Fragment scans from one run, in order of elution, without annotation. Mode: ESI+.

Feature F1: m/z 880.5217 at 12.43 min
# mass/charge|Int.
808.5864|4.4
185.0775|7.2
184.0738|100.0
125.0002|10.6
86.0972|19.8

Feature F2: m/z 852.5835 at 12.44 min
# mass/charge|Int.
852.5905|9.3
185.0772|2.9
184.0737|100.0
125.0002|10.4
86.0972|16.8
60.0817|3.1

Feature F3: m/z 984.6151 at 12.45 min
# mass/charge|Int.
950.5653|5.9
949.5767|13.9
926.5140|5.5
925.5193|4.0
655.3163|4.3
369.1832|18.8
314.2787|6.1
313.2740|57.8
185.0775|7.2
184.0737|100.0
181.0266|7.1
125.0003|11.5
86.0972|19.6
85.1019|4.5

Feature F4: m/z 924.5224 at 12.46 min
# mass/charge|Int.
924.5249|13.5
185.0772|5.7
184.0737|100.0
125.0002|11.9
86.0972|20.1

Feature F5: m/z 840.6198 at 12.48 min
# mass/charge|Int.
783.5740|3.9
782.5702|14.2
185.0769|2.6
184.0736|100.0
125.0003|7.5
86.0972|15.2
60.0817|3.1

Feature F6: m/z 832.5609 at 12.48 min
# mass/charge|Int.
832.5646|5.0
544.3406|5.2
185.0772|3.4
184.0737|100.0
125.0003|10.2
86.0972|18.1
60.0817|3.2

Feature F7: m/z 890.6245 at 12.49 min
# mass/charge|Int.
833.5726|3.4
832.5621|10.1
758.5724|2.1
544.3400|2.3
185.0773|4.5
184.0738|100.0
125.0002|7.2
86.0972|16.1

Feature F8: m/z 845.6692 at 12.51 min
# mass/charge|Int.
787.5989|2.9
786.5928|6.1
758.5663|6.0
186.0783|5.0
185.0773|12.3
184.0737|100.0
125.0002|9.6
87.1005|2.6
86.0972|19.4
60.0817|2.6

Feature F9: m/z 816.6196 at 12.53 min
# mass/charge|Int.
759.5754|4.3
758.5701|19.0
185.0773|2.6
184.0737|100.0
125.0003|7.4
86.0972|12.9
60.0817|3.0

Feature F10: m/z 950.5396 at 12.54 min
# mass/charge|Int.
950.5292|6.7
185.0771|5.9
184.0738|100.0
125.0003|11.1
86.0972|19.1

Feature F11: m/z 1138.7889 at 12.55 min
# mass/charge|Int.
841.4490|18.0
545.3132|25.9
527.3008|41.6
489.2492|20.4
471.2381|34.7
415.1752|45.0
323.1852|40.9
297.1474|17.2
267.1230|100.0
255.1383|26.1
219.1749|21.6
163.1120|45.2
107.0495|32.1
83.0499|18.0

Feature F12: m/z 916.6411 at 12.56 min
# mass/charge|Int.
859.5777|4.7
858.5782|11.2
784.5824|2.4
781.5461|2.0
780.5530|4.2
544.3394|2.5
185.0774|4.7
184.0738|100.0
146.9816|3.8
125.0003|8.9
104.1077|2.5
86.0972|18.1
71.0737|2.2

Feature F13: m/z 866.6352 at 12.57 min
# mass/charge|Int.
809.5908|4.7
808.5865|15.5
185.0772|3.3
184.0737|100.0
125.0002|8.6
86.0972|16.2
60.0817|3.2

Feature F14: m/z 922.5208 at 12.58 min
# mass/charge|Int.
922.5257|14.4
185.0774|3.8
184.0738|100.0
125.0003|10.9
86.0972|19.7
71.0738|2.3

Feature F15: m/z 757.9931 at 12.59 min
# mass/charge|Int.
184.0737|100.0
125.0002|9.2
86.0972|17.0
60.0817|3.2

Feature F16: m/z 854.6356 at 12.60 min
# mass/charge|Int.
797.5894|3.6
796.5876|11.9
185.0777|3.8
184.0738|100.0
146.9821|5.1
125.0003|8.8
91.9323|2.2
86.0972|19.3
60.0817|3.2

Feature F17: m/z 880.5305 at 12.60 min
# mass/charge|Int.
880.5402|6.3
185.0775|5.4
184.0738|100.0
125.0003|10.7
86.0972|17.9

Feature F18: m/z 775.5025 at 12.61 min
# mass/charge|Int.
775.5122|2.2
185.0774|5.8
184.0738|100.0
125.0002|10.1
86.0972|15.2
60.0817|2.8

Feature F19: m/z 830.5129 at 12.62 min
# mass/charge|Int.
647.4992|2.5
185.0774|2.5
184.0738|100.0
146.9821|5.6
125.0002|10.5
86.0972|21.8
60.0817|3.7

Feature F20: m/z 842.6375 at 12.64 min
# mass/charge|Int.
785.5886|4.0
784.5854|14.6
185.0772|3.0
184.0737|100.0
125.0002|6.9
86.0972|14.2
60.0817|2.6

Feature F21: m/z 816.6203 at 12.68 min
# mass/charge|Int.
759.5737|4.6
758.5707|15.5
387.2897|2.6
361.2744|8.4
185.0769|3.7
184.0737|100.0
125.0002|8.0
91.0549|2.4
86.0972|15.3
81.0707|2.4
79.0549|2.3
60.0817|3.2

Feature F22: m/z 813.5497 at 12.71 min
# mass/charge|Int.
186.0782|7.2
185.0773|15.3
184.0738|100.0
125.0003|10.1
104.1078|3.5
87.1004|3.2
86.0972|20.8
71.0738|2.0
60.0817|4.5

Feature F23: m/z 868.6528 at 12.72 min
# mass/charge|Int.
811.6072|3.6
810.6005|14.5
185.0774|5.1
184.0738|100.0
125.0004|8.6
86.0972|16.7

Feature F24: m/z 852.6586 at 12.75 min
# mass/charge|Int.
795.6108|4.2
794.6072|13.3
185.0778|3.0
184.0738|100.0
125.0003|7.9
86.0972|14.9
60.0817|3.0

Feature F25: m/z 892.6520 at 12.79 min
# mass/charge|Int.
835.6060|6.0
834.6018|18.1
185.0773|2.5
184.0738|100.0
125.0003|8.4
86.0972|15.2

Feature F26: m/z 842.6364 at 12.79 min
# mass/charge|Int.
785.5900|5.4
784.5861|13.1
185.0772|3.7
184.0738|100.0
125.0003|9.4
86.0972|16.7
60.0817|3.5

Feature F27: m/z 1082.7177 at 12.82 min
# mass/charge|Int.
1082.7213|20.9
742.4208|2.8
341.3053|3.8
184.0739|3.2
88.1128|100.0

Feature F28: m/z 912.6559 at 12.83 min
# mass/charge|Int.
855.6110|6.3
854.6055|15.7
185.0777|3.3
184.0738|100.0
125.0002|10.6
91.9325|3.4
86.0972|15.5

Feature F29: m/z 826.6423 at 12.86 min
# mass/charge|Int.
769.5963|4.5
768.5913|14.8
185.0775|3.1
184.0738|100.0
125.0002|8.1
86.0972|16.1
60.0817|3.6

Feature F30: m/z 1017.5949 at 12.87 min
# mass/charge|Int.
1017.5989|59.3
678.3002|16.3
677.2989|100.0
621.2296|18.4
410.1771|2.4
409.1766|33.3
341.3053|2.9
184.0739|33.4
125.0000|3.0
102.1289|2.8
95.0867|2.6
91.9307|3.3
88.1126|3.5
86.0973|11.3

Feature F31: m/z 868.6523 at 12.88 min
# mass/charge|Int.
811.6056|5.4
810.6023|15.8
185.0773|2.8
184.0738|100.0
125.0003|9.5
86.0972|16.7

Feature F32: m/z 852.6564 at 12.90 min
# mass/charge|Int.
795.6105|4.4
794.6073|13.9
185.0772|2.9
184.0738|100.0
125.0003|8.6
86.0972|16.5
60.0817|3.4

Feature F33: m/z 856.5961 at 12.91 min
# mass/charge|Int.
673.5227|2.1
311.2950|7.1
185.0773|6.8
184.0738|100.0
146.9819|5.3
125.0003|10.4
86.0972|21.5
60.0818|2.9

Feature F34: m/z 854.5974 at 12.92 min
# mass/charge|Int.
854.6056|10.0
185.0775|4.5
184.0738|100.0
125.0003|9.3
86.0972|17.7
60.0818|3.4

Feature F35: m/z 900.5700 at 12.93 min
# mass/charge|Int.
833.5895|12.8
832.5842|41.4
812.5991|3.5
650.5195|7.0
649.5145|19.6
559.3348|2.6
185.0771|9.7
184.0738|100.0
146.9819|25.0
125.0004|12.4
91.9342|10.7
91.9279|7.5
86.0972|33.0
71.0737|3.8

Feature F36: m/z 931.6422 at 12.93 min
# mass/charge|Int.
931.6438|5.9
259.1691|2.4
185.0771|3.3
184.0738|100.0
125.0003|11.1
104.1078|2.4
91.9313|5.4
86.0972|19.5
71.0739|2.3

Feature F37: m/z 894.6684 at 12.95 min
# mass/charge|Int.
837.6213|5.3
836.6176|15.8
185.0773|3.8
184.0738|100.0
125.0002|9.1
86.0972|18.0

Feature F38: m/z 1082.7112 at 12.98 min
# mass/charge|Int.
1082.7157|22.6
184.0739|7.9
91.9309|2.5
88.1129|100.0

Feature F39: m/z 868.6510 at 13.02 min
# mass/charge|Int.
811.6075|5.7
810.6028|17.7
185.0777|2.8
184.0739|100.0
125.0003|8.6
86.0973|15.9

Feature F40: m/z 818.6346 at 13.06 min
# mass/charge|Int.
761.5898|4.2
760.5870|15.0
185.0774|3.2
184.0739|100.0
125.0003|7.9
86.0973|14.7
60.0817|2.8

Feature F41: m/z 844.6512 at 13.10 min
# mass/charge|Int.
787.6069|3.8
786.6026|15.4
185.0773|2.6
184.0738|100.0
125.0003|6.9
86.0972|15.1
60.0817|2.9

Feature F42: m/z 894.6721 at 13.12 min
# mass/charge|Int.
837.6206|5.6
836.6168|15.5
185.0776|4.3
184.0738|100.0
125.0002|8.5
86.0972|16.6

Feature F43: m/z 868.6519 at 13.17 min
# mass/charge|Int.
811.6047|4.3
810.6019|16.0
185.0778|2.6
184.0738|100.0
125.0003|7.7
86.0972|14.4

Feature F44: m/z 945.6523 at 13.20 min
# mass/charge|Int.
945.6634|6.8
809.5945|3.2
185.0776|3.7
184.0738|100.0
146.9820|3.6
125.0003|12.0
86.0972|20.2

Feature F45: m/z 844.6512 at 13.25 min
# mass/charge|Int.
787.6063|4.0
786.6025|13.5
185.0772|2.3
184.0738|100.0
125.0003|7.8
86.0972|14.7
60.0817|3.2

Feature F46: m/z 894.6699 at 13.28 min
# mass/charge|Int.
837.6190|5.9
836.6158|18.2
185.0778|2.9
184.0738|100.0
146.9821|2.8
125.0003|9.6
86.0972|18.5

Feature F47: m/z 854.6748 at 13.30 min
# mass/charge|Int.
797.6257|4.1
796.6221|12.9
185.0776|3.2
184.0738|100.0
125.0003|7.9
86.0972|15.7
60.0817|2.6

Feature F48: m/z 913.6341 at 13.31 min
# mass/charge|Int.
913.6409|3.9
730.5640|3.1
694.5859|2.2
185.0773|2.7
184.0738|100.0
125.0003|11.3
104.1076|2.4
91.9330|2.2
86.0972|16.4

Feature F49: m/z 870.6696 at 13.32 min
# mass/charge|Int.
813.6228|5.3
812.6168|15.2
185.0775|4.1
184.0738|100.0
125.0003|8.7
86.0972|14.9

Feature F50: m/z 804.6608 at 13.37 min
# mass/charge|Int.
747.6112|5.0
746.6077|15.8
185.0775|4.2
184.0739|100.0
146.9820|4.4
125.0003|8.0
86.0973|17.2
60.0817|2.9
59.0614|3.2

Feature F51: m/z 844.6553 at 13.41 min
# mass/charge|Int.
787.6050|4.8
786.6019|12.8
185.0772|3.0
184.0739|100.0
146.9822|3.2
125.0004|8.1
86.0973|17.4
60.0818|2.4
59.0613|2.9

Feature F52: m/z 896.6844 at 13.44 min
# mass/charge|Int.
839.6354|6.0
838.6334|14.0
185.0772|4.6
184.0737|100.0
125.0003|10.2
86.0972|18.3

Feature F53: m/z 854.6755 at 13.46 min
# mass/charge|Int.
797.6272|5.3
796.6229|15.8
185.0774|3.2
184.0738|100.0
125.0003|8.7
104.1076|2.0
86.0972|16.5
60.0817|3.1

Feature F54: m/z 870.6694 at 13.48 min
# mass/charge|Int.
813.6191|4.2
812.6163|13.4
811.5963|2.2
185.0773|5.0
184.0737|100.0
146.9818|2.2
125.0003|8.1
86.0972|16.4

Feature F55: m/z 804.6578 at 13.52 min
# mass/charge|Int.
747.6090|4.2
746.6072|13.0
198.0896|6.8
185.0776|3.9
184.0738|100.0
146.9824|3.7
139.0159|2.0
125.0003|7.9
86.0972|20.2
60.0817|4.1
59.0613|2.6

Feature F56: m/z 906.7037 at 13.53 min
# mass/charge|Int.
889.5536|3.6
849.6569|5.3
848.6555|16.8
185.0767|3.0
184.0738|100.0
125.0003|9.9
104.1077|2.9
88.1128|2.2
86.0972|18.4

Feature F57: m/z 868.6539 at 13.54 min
# mass/charge|Int.
811.6224|3.2
810.6022|12.1
185.0774|2.2
184.0737|100.0
125.0002|8.5
86.0972|15.9

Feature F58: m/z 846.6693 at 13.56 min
# mass/charge|Int.
789.6206|6.3
788.6185|17.0
185.0774|3.1
184.0738|100.0
125.0003|8.5
86.0972|15.5
60.0817|3.3

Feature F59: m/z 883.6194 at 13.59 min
# mass/charge|Int.
883.6224|3.7
185.0770|3.5
184.0737|100.0
125.0003|10.5
104.1074|2.5
91.9313|2.7
86.0972|18.0

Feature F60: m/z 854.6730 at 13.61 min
# mass/charge|Int.
797.6271|3.7
796.6225|13.4
185.0778|3.2
184.0738|100.0
125.0003|8.0
86.0972|16.9
60.0817|2.4

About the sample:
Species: Homo sapiens
MS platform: Q-Exactive
Preparation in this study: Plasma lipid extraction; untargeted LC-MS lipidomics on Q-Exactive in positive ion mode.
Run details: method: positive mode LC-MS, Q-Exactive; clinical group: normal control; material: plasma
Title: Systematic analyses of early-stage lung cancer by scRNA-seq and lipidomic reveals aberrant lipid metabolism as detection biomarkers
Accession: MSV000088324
